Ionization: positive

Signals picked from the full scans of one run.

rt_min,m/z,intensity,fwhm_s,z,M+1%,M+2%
15.55,603.570,2.2e1,9,-,-,-
15.55,696.620,1.2e1,4,-,-,-
15.55,137.968,1.1e1,9,-,-,-
15.56,548.524,3.7e1,42,-,-,-
15.56,146.987,3.2e1,22,-,-,-
15.56,508.482,3.1e1,5,-,-,-
15.56,593.589,2.7e1,6,-,-,-
15.56,100.961,2.3e1,8,-,-,-
15.56,649.658,2.0e1,5,-,-,-
15.56,441.331,1.2e1,6,-,-,-
15.56,701.677,1.1e1,4,-,-,-
15.57,554.570,4.6e1,9,-,-,-
15.57,650.657,3.0e1,5,-,-,-
15.57,520.491,2.8e1,9,-,-,-
15.57,537.529,2.8e1,12,-,-,-
15.57,494.474,2.6e1,3,-,-,-
15.57,541.555,1.7e1,8,-,-,-
15.57,424.376,1.1e1,7,-,-,-
15.58,560.513,3.5e1,5,-,-,-
15.58,498.514,3.1e1,5,-,-,-
15.58,600.545,2.5e1,6,-,-,-
15.58,559.505,1.4e1,6,-,-,-
15.58,871.595,1.3e1,9,-,-,-
15.58,183.969,1.1e1,8,-,-,-
15.58,636.652,4.5e1,9,-,-,-
15.58,286.911,2.4e1,9,-,-,-
15.58,535.510,2.0e1,4,-,-,-
15.59,580.592,5.0e1,3,-,-,-
15.59,546.508,3.2e1,12,-,-,-
15.59,638.670,3.2e1,9,-,-,-
15.59,567.577,3.1e1,7,-,-,-
15.59,589.560,2.9e1,7,-,-,-
15.59,527.539,1.8e1,5,-,-,-
15.59,102.129,1.2e1,5,-,-,-
15.59,599.633,1.1e1,5,-,-,-
15.60,620.620,4.8e1,6,-,-,-
15.60,508.495,3.7e1,5,-,-,-
15.60,551.544,3.5e1,15,-,-,-
15.60,597.630,1.7e1,5,-,-,-
15.60,514.551,1.7e1,6,-,-,-
15.60,626.667,1.7e1,5,-,-,-
15.60,730.706,1.4e1,4,-,-,-
15.61,674.653,2.7e1,4,-,-,-
15.61,601.552,1.7e1,10,-,-,-
15.61,724.695,1.3e1,4,-,-,-
15.62,662.651,3.3e1,5,-,-,-
15.62,644.620,3.1e1,23,-,-,-
15.62,551.534,2.8e1,4,-,-,-
15.62,598.632,2.0e1,6,-,-,-
15.62,617.594,1.9e1,4,-,-,-
15.62,640.586,1.4e1,4,-,-,-
15.62,399.310,1.3e1,5,-,-,-
15.62,473.352,9.7e0,6,-,-,-
15.63,604.587,5.2e1,17,-,-,-
15.63,492.464,1.6e1,6,-,-,-
15.63,570.490,1.5e1,4,-,-,-
15.63,693.698,1.3e1,5,-,-,-
15.63,273.172,1.2e1,7,-,-,-
15.63,109.523,9.1e0,12,-,-,-
15.64,650.652,4.0e1,5,-,-,-
15.64,623.630,3.3e1,5,-,-,-
15.64,605.578,2.8e1,5,-,-,-
15.64,668.622,2.6e1,3,-,-,-
15.64,466.440,1.4e1,3,-,-,-
15.64,667.689,1.1e1,5,-,-,-
15.64,391.286,1.1e1,4,-,-,-
15.64,606.604,5.1e1,6,-,-,-
15.64,646.627,4.1e1,7,-,-,-
15.64,624.647,3.9e1,16,-,-,-
15.64,676.663,3.2e1,6,-,-,-
15.64,645.618,2.8e1,8,-,-,-
15.64,575.538,2.6e1,6,-,-,-
15.64,663.650,2.2e1,6,-,-,-
15.64,182.199,2.0e1,5,-,-,-
15.64,408.353,1.6e1,4,-,-,-
15.64,335.284,1.0e1,4,-,-,-
15.65,284.915,3.1e1,7,-,-,-
15.65,688.674,3.0e1,10,-,-,-
15.65,482.488,1.6e1,5,-,-,-
15.65,499.507,1.4e1,3,-,-,-
15.65,713.657,9.1e0,4,-,-,-
15.66,616.584,4.0e1,2,-,-,-
15.66,138.980,2.0e1,5,-,-,-
15.66,661.640,1.9e1,7,-,-,-
15.66,100.959,1.6e1,6,-,-,-
15.67,563.535,3.0e1,11,-,-,-
15.67,591.569,2.9e1,5,-,-,-
15.67,603.559,2.2e1,4,-,-,-
15.67,718.724,2.0e1,14,-,-,-
15.67,670.622,1.7e1,4,-,-,-
15.67,485.420,1.6e1,4,-,-,-
15.67,531.477,1.3e1,4,-,-,-
15.68,540.557,5.2e1,16,-,-,-
15.68,927.255,2.4e1,10,-,-,-
15.68,518.477,1.9e1,4,-,-,-
15.68,527.541,1.8e1,6,-,-,-
15.68,468.455,1.5e1,4,-,-,-
15.68,341.272,1.2e1,11,-,-,-
15.69,609.619,3.3e1,24,-,-,-
15.69,679.700,2.0e1,4,-,-,-
15.69,656.621,2.0e1,4,-,-,-
15.69,528.554,1.9e1,6,-,-,-
15.69,117.963,1.1e1,5,-,-,-
15.69,548.522,4.3e1,6,-,-,-
15.69,223.995,3.7e1,19,-,-,-
15.69,676.678,3.7e1,5,-,-,-
15.69,555.571,3.0e1,15,-,-,-
15.69,589.550,2.4e1,3,-,-,-
15.69,663.670,2.1e1,8,-,-,-
15.69,665.682,2.0e1,5,-,-,-
15.69,587.538,1.9e1,7,-,-,-
15.69,514.540,1.8e1,4,-,-,-
15.69,429.412,1.8e1,5,-,-,-
15.70,579.572,3.7e1,22,-,-,-
15.70,630.595,3.5e1,2,-,-,-
15.70,614.570,3.4e1,6,1,52,-
15.70,649.654,2.7e1,6,-,-,-
15.70,572.516,2.7e1,4,-,-,-
15.70,484.409,2.6e1,4,-,-,-
15.70,520.498,2.4e1,3,-,-,-
15.70,673.656,1.8e1,9,-,-,-
15.70,519.478,1.6e1,4,-,-,-
15.70,458.473,1.2e1,3,-,-,-
15.70,734.744,1.2e1,5,-,-,-
15.70,117.963,1.1e1,5,-,-,-
15.71,534.508,3.9e1,11,-,-,-
15.71,581.590,2.9e1,19,-,-,-
15.71,715.210,2.0e1,8,-,-,-
15.71,182.193,2.0e1,5,-,-,-
15.72,604.582,5.2e1,5,-,-,-
15.72,284.917,3.0e1,6,-,-,-
15.72,142.997,1.9e1,8,-,-,-
15.72,545.488,1.8e1,5,-,-,-
15.72,765.485,1.3e1,4,-,-,-
15.72,507.479,1.3e1,5,-,-,-
15.72,102.092,1.2e1,6,-,-,-
15.73,574.533,3.9e1,10,-,-,-
15.73,565.559,3.8e1,16,-,-,-
15.73,526.534,2.9e1,10,-,-,-
15.73,559.498,2.0e1,8,-,-,-
15.73,702.692,2.0e1,9,-,-,-
15.74,182.970,4.1e1,5,-,-,-
15.74,662.660,4.0e1,7,-,-,-
15.74,635.625,2.6e1,4,-,-,-
15.74,758.499,1.9e1,3,-,-,-
15.74,244.895,1.5e1,8,-,-,-
15.74,751.539,1.3e1,4,-,-,-
15.74,217.115,1.0e1,3,-,-,-
15.75,638.664,3.7e1,7,-,-,-
15.75,549.516,3.6e1,7,-,-,-
15.75,565.554,3.6e1,9,-,-,-
15.75,637.633,3.2e1,7,-,-,-
15.75,165.992,2.5e1,5,-,-,-
15.75,629.577,2.4e1,3,-,-,-
15.75,640.582,1.7e1,6,-,-,-
15.75,100.963,1.7e1,6,-,-,-
15.75,649.642,3.7e1,4,-,-,-
15.75,605.594,3.0e1,4,-,-,-
15.75,677.670,2.7e1,5,-,-,-
15.75,642.609,2.7e1,6,-,-,-
15.75,480.456,1.7e1,2,-,-,-
15.75,507.471,1.4e1,6,-,-,-
15.75,149.028,1.1e1,10,-,-,-
15.76,522.511,4.9e1,5,-,-,-
15.76,540.548,4.5e1,6,-,-,-
15.76,619.601,3.8e1,4,-,-,-
15.76,621.619,3.5e1,13,-,-,-
15.76,508.495,3.2e1,11,-,-,-
15.76,666.680,3.1e1,3,-,-,-
15.76,672.643,3.0e1,9,-,-,-
15.76,651.664,2.3e1,9,-,-,-
15.76,626.552,2.3e1,8,-,-,-
15.76,653.684,2.2e1,6,-,-,-
15.77,618.600,5.2e1,17,-,-,-
15.77,622.626,5.2e1,11,-,-,-
15.77,568.585,4.8e1,5,-,-,-
15.77,624.646,4.7e1,10,-,-,-
15.77,658.629,3.7e1,13,-,-,-
15.77,938.606,3.6e1,12,-,-,-
15.77,603.568,3.2e1,8,-,-,-
15.77,186.988,3.2e1,8,-,-,-
15.77,547.498,2.2e1,6,-,-,-
15.77,101.010,2.2e1,14,-,-,-
15.77,399.320,1.9e1,7,-,-,-
15.77,114.015,1.2e1,7,-,-,-
15.78,524.525,4.9e1,14,-,-,-
15.78,674.658,3.3e1,6,-,-,-
15.78,647.624,3.2e1,3,-,-,-
15.78,551.543,3.1e1,7,-,-,-
15.78,652.669,3.1e1,5,-,-,-
15.78,715.200,2.3e1,6,-,-,-
15.78,532.495,2.2e1,8,-,-,-
15.78,718.702,1.8e1,3,-,-,-
15.78,701.673,1.7e1,5,-,-,-
15.78,470.474,1.5e1,5,-,-,-
15.78,136.024,1.4e1,3,-,-,-
15.79,662.671,4.1e1,6,-,-,-
15.79,588.548,4.1e1,12,-,-,-
15.79,600.544,3.1e1,9,-,-,-
15.79,932.635,3.1e1,7,-,-,-
15.79,656.605,3.1e1,6,-,-,-
15.79,535.500,2.1e1,7,-,-,-
15.79,933.657,2.0e1,9,-,-,-
15.79,156.997,1.2e1,8,-,-,-
15.80,660.656,4.1e1,4,-,-,-
15.80,645.609,2.6e1,7,-,-,-
15.80,601.555,2.3e1,3,-,-,-
15.80,468.461,1.5e1,6,-,-,-
15.80,354.200,3.2e1,5,-,-,-
15.80,512.524,2.8e1,4,-,-,-
15.80,284.922,2.6e1,5,-,-,-
15.80,573.516,2.3e1,7,-,-,-
15.80,716.203,1.5e1,8,-,-,-
15.80,228.204,8.1e0,4,-,-,-
15.81,567.568,3.7e1,13,-,-,-
15.81,633.616,3.2e1,17,-,-,-
15.81,598.631,2.7e1,11,-,-,-
15.81,569.586,2.7e1,14,-,-,-
15.81,525.528,2.5e1,13,-,-,-
15.81,625.659,2.4e1,5,-,-,-
15.81,101.510,2.0e1,15,-,-,-
15.81,136.027,1.3e1,3,-,-,-
15.82,636.641,5.2e1,12,-,-,-
15.82,245.888,3.6e1,10,-,-,-
15.82,453.799,2.4e1,10,-,-,-
15.82,561.525,2.3e1,11,-,-,-
15.82,396.235,2.0e1,4,-,-,-
15.82,726.679,1.8e1,5,-,-,-
15.82,612.661,1.5e1,3,-,-,-
15.83,546.504,3.4e1,9,-,-,-
15.83,577.558,3.2e1,3,-,-,-
15.83,659.632,2.4e1,8,-,-,-
15.83,533.505,1.3e1,4,-,-,-
15.83,286.913,1.2e1,4,-,-,-
15.83,744.706,1.2e1,5,-,-,-
15.84,646.624,5.2e1,14,-,-,-
15.84,536.528,5.0e1,9,-,-,-
15.84,690.697,3.0e1,5,-,-,-
15.84,644.624,2.9e1,8,-,-,-
15.84,498.503,2.6e1,6,-,-,-
15.84,699.646,1.6e1,5,-,-,-
15.84,685.645,1.6e1,7,-,-,-
15.85,632.613,4.9e1,10,1,51,-
15.85,563.546,3.0e1,6,-,-,-
15.85,615.578,2.9e1,7,-,-,-
15.85,494.471,2.2e1,10,-,-,-
15.86,666.685,3.0e1,4,-,-,-
15.86,716.693,2.0e1,4,-,-,-
15.86,504.461,1.7e1,5,-,-,-
15.86,138.984,1.6e1,4,-,-,-
15.86,601.546,1.6e1,3,-,-,-
15.86,341.262,1.5e1,5,-,-,-
15.86,105.957,1.1e1,7,-,-,-
15.86,790.594,9.1e0,5,-,-,-
15.86,512.516,3.4e1,5,-,-,-
15.86,586.538,3.2e1,5,-,-,-
15.86,182.197,2.8e1,7,-,-,-
15.86,643.594,2.4e1,6,-,-,-
15.86,483.470,1.4e1,4,-,-,-
15.86,422.315,1.2e1,5,-,-,-
15.87,522.511,4.1e1,5,-,-,-
15.87,619.604,3.6e1,5,-,-,-
15.87,482.468,2.1e1,3,-,-,-
15.87,691.687,2.0e1,3,-,-,-
15.87,928.261,1.4e1,5,-,-,-
15.87,486.507,1.3e1,6,-,-,-
15.87,732.742,1.3e1,5,-,-,-
15.88,648.650,4.7e1,17,-,-,-
15.88,616.589,4.6e1,11,-,-,-
15.88,542.566,3.2e1,11,-,-,-
15.88,675.659,2.5e1,5,-,-,-
15.88,692.716,2.2e1,6,-,-,-
15.89,652.677,3.2e1,5,-,-,-
15.89,649.645,2.9e1,3,-,-,-
15.89,670.632,2.8e1,11,-,-,-
15.89,623.640,2.8e1,4,-,-,-
15.89,245.887,2.5e1,2,-,-,-
15.89,680.717,2.3e1,4,-,-,-
15.89,112.087,1.9e1,4,-,-,-
15.89,113.967,9.1e0,3,-,-,-
15.90,141.000,4.7e1,10,-,-,-
15.90,534.504,4.3e1,6,-,-,-
15.90,617.582,3.9e1,16,-,-,-
15.90,605.587,3.9e1,5,-,-,-
15.90,574.543,3.7e1,4,-,-,-
15.90,510.505,3.4e1,5,1,44,-
15.90,556.584,2.7e1,5,-,-,-
15.90,313.244,2.7e1,7,-,-,-
15.90,570.598,1.9e1,3,-,-,-
15.91,582.602,5.2e1,10,-,-,-
15.91,182.195,3.3e1,3,-,-,-
15.91,560.514,2.7e1,4,-,-,-
15.91,584.626,2.5e1,5,-,-,-
15.91,689.673,2.0e1,5,-,-,-
15.91,357.272,1.9e1,5,-,-,-
15.91,711.655,1.4e1,4,-,-,-
15.91,551.546,3.5e1,5,-,-,-
15.91,534.513,3.5e1,9,-,-,-
15.91,627.584,2.3e1,5,-,-,-
15.91,667.619,2.1e1,5,-,-,-
15.91,611.636,2.1e1,9,-,-,-
15.91,217.110,1.6e1,13,-,-,-
15.91,355.283,1.1e1,4,-,-,-
15.92,597.619,2.6e1,5,-,-,-
15.92,535.511,2.4e1,6,-,-,-
15.92,532.485,2.3e1,3,-,-,-
15.92,716.711,1.8e1,4,-,-,-
15.92,380.340,1.3e1,8,-,-,-
15.92,149.027,9.1e0,4,-,-,-
15.93,536.522,5.1e1,29,-,-,-
15.93,526.531,4.5e1,6,1,43,-
15.93,596.622,3.8e1,3,-,-,-
15.93,593.591,3.6e1,6,-,-,-
15.93,607.595,3.5e1,4,-,-,-
15.93,595.603,3.2e1,4,-,-,-
15.93,223.991,2.8e1,9,-,-,-
15.93,539.547,2.6e1,4,-,-,-
15.93,427.371,2.1e1,3,-,-,-
15.93,514.540,1.7e1,9,-,-,-
15.94,581.587,4.6e1,11,-,-,-
15.94,600.546,3.2e1,4,-,-,-
15.94,702.701,3.0e1,5,-,-,-
15.94,245.884,2.1e1,3,-,-,-
15.94,742.724,1.6e1,5,-,-,-
15.94,183.967,8.6e0,4,-,-,-
15.95,660.644,4.1e1,9,-,-,-
15.95,601.550,2.2e1,6,-,-,-
15.95,284.922,2.0e1,6,-,-,-
15.95,547.514,2.0e1,6,-,-,-
15.95,470.470,1.7e1,6,-,-,-
15.95,707.502,1.2e1,4,-,-,-
15.96,624.640,5.0e1,10,-,-,-
15.96,510.509,3.7e1,10,-,-,-
15.96,565.559,3.6e1,7,-,-,-
15.96,690.698,3.6e1,3,-,-,-
15.96,587.532,2.7e1,3,-,-,-
15.96,407.347,2.2e1,4,-,-,-
15.96,569.594,2.0e1,6,-,-,-
15.96,112.091,1.9e1,5,-,-,-
15.97,638.661,4.2e1,5,-,-,-
15.97,551.537,3.8e1,10,-,-,-
15.97,628.578,3.5e1,6,1,49,-
15.97,666.694,3.1e1,7,-,-,-
15.97,537.524,3.1e1,22,-,-,-
15.97,570.593,2.8e1,4,-,-,-
15.97,401.299,2.5e1,3,-,-,-
15.97,523.358,2.0e1,6,-,-,-
15.97,500.530,1.7e1,10,-,-,-
15.97,165.994,1.5e1,5,-,-,-
15.97,138.980,1.3e1,4,-,-,-
15.97,243.894,4.2e1,6,-,-,-
15.97,508.500,3.2e1,3,-,-,-
15.97,658.629,2.8e1,5,-,-,-
15.97,528.556,2.4e1,4,-,-,-
15.97,677.688,2.0e1,4,-,-,-
15.97,114.017,1.0e1,4,-,-,-
15.97,717.734,8.1e0,4,-,-,-
15.98,553.554,3.5e1,10,-,-,-
15.98,589.554,3.2e1,17,-,-,-
15.98,583.600,3.0e1,6,-,-,-
15.98,563.534,2.9e1,3,-,-,-
15.98,675.663,2.6e1,7,-,-,-
15.98,716.698,2.3e1,8,-,-,-
15.98,584.617,2.2e1,4,-,-,-
15.98,533.490,2.1e1,6,-,-,-
15.98,492.462,1.7e1,6,-,-,-
15.98,795.550,1.6e1,3,-,-,-
15.98,100.963,1.2e1,3,-,-,-
15.99,660.650,4.4e1,7,-,-,-
15.99,567.576,4.3e1,15,-,-,-
15.99,579.565,4.0e1,12,-,-,-
15.99,633.600,3.9e1,4,-,-,-
15.99,555.568,2.4e1,12,-,-,-
15.99,145.963,2.3e1,4,-,-,-
15.99,671.624,2.2e1,6,-,-,-
15.99,541.557,2.0e1,6,-,-,-
15.99,641.593,1.9e1,8,-,-,-
15.99,626.670,1.7e1,4,-,-,-
15.99,115.970,1.4e1,5,-,-,-
16.00,652.662,3.4e1,7,-,-,-
16.00,651.652,2.9e1,3,-,-,-
16.00,521.480,1.8e1,3,-,-,-
16.00,544.490,1.3e1,4,-,-,-
16.00,937.600,1.1e1,9,-,-,-
16.01,636.649,5.2e1,6,-,-,-
16.01,567.567,3.5e1,7,-,-,-
16.01,603.572,3.4e1,14,-,-,-
16.01,600.419,3.4e1,3,-,-,-
16.01,569.582,2.9e1,4,-,-,-
16.01,617.432,2.6e1,4,-,-,-
16.01,228.201,1.5e1,7,-,-,-
16.01,250.180,1.4e1,4,-,-,-
16.01,424.376,1.0e1,8,-,-,-
16.02,644.617,4.4e1,11,-,-,-
16.02,512.526,3.8e1,11,-,-,-
16.02,702.688,2.9e1,8,-,-,-
16.02,532.495,2.9e1,7,-,-,-
16.02,657.611,2.3e1,7,-,-,-
16.02,112.090,1.8e1,8,-,-,-
16.02,453.795,1.1e1,5,-,-,-
